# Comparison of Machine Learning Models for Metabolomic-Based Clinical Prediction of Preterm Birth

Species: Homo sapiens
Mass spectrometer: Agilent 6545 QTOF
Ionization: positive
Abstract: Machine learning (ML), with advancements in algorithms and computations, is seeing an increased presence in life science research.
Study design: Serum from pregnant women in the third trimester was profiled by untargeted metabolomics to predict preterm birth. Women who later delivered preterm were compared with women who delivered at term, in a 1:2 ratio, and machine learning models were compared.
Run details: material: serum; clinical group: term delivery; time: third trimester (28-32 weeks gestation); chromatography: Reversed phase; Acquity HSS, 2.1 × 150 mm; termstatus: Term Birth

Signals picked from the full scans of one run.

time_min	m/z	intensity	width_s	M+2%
9.37	365.172	1.2e3	4	-
9.37	326.196	7.4e2	3	-
9.37	354.227	6.7e2	4	-
9.38	527.329	1.3e3	13	-
9.38	366.229	5.7e2	9	-
9.38	709.469	1.9e3	11	-
9.38	453.166	9.5e2	4	-
9.38	460.268	5.6e2	5	-
9.38	227.083	4.5e2	2	-
9.38	200.201	4.0e2	3	-
9.39	415.210	1.9e3	5	-
9.39	525.352	4.1e2	9	-
9.40	365.191	9.4e2	3	-
9.40	527.830	7.0e2	12	-
9.40	524.851	6.1e2	13	-
9.42	274.180	5.2e2	4	-
9.43	349.197	1.6e3	4	-
9.43	186.185	1.0e3	3	-
9.44	291.157	1.7e3	4	-
9.44	666.446	9.4e2	10	-
9.44	219.115	8.3e2	3	-
9.44	198.601	7.3e2	3	-
9.44	161.096	4.4e2	3	-
9.44	423.234	5.4e2	3	-
9.44	69.994	4.1e2	19	-
9.45	329.208	1.0e3	9	-
9.45	323.200	8.0e2	4	-
9.45	660.488	4.8e2	12	-
9.45	367.171	4.1e2	5	-
9.45	485.145	2.0e3	3	-
9.45	204.080	7.6e2	4	-
9.45	386.231	7.0e2	3	-
9.46	505.315	1.7e3	14	-
9.46	503.340	4.2e2	11	-
9.46	463.163	4.2e2	2	-
9.47	281.174	4.8e2	4	-
9.47	513.245	6.3e2	4	-
9.47	478.291	5.1e2	3	-
9.47	332.330	4.8e2	7	-
9.48	337.104	1.6e3	4	-
9.49	333.166	1.4e3	4	-
9.49	325.175	5.0e2	11	-
9.49	92.503	4.3e2	31	-
9.49	265.107	4.0e2	5	-
9.49	502.838	8.6e2	13	-
9.49	387.271	5.6e2	5	-
9.50	480.825	9.2e2	13	-
9.51	359.218	8.4e2	5	-
9.51	239.127	7.9e2	3	-
9.51	644.402	4.1e2	13	-
9.52	317.172	2.1e3	4	-
9.52	249.182	1.4e3	6	-
9.52	346.133	7.7e2	4	-
9.52	368.115	7.0e2	4	-
9.52	259.167	8.4e2	13	-
9.52	348.130	5.7e2	3	-
9.52	481.326	5.0e2	13	-
9.52	370.112	4.1e2	3	-
9.53	233.151	4.8e2	4	-
9.53	502.291	4.5e2	3	-
9.53	341.208	1.6e3	4	-
9.54	483.303	2.3e3	12	-
9.54	616.461	5.4e2	10	-
9.55	283.188	7.3e2	6	-
9.57	357.278	1.3e3	3	-
9.57	200.201	7.2e2	5	-
9.57	209.154	5.3e2	4	-
9.57	482.323	1.0e3	4	-
9.57	622.420	8.5e2	11	-
9.57	307.189	7.5e2	5	-
9.57	622.890	4.9e2	13	-
9.57	202.591	4.2e2	3	-
9.57	236.641	4.1e2	3	-
9.59	458.812	1.1e3	12	-
9.59	566.320	1.0e3	6	-
9.59	291.647	1.1e3	5	-
9.59	622.389	7.3e2	12	-
9.60	461.289	2.4e3	12	-
9.60	377.193	6.6e2	5	-
9.60	383.166	5.1e2	7	-
9.61	459.313	5.5e2	13	-
9.61	461.791	1.2e3	12	-
9.61	347.161	1.1e3	3	-
9.62	347.182	1.7e3	4	-
9.62	250.179	7.1e2	13	-
9.62	481.276	4.2e2	2	-
9.63	285.101	9.4e2	4	-
9.63	600.376	9.0e2	13	-
9.63	525.301	8.1e2	7	-
9.63	307.224	3.9e2	8	-
9.64	258.623	9.7e2	4	-
9.64	335.218	9.7e2	3	-
9.64	311.126	4.8e2	4	-
9.64	284.331	8.1e2	10	-
9.64	453.244	4.5e2	2	-
9.64	367.172	4.0e2	4	-
9.65	500.273	1.4e3	4	-
9.65	526.293	1.3e3	4	-
9.65	572.435	6.3e2	9	-
9.65	600.877	6.5e2	12	-
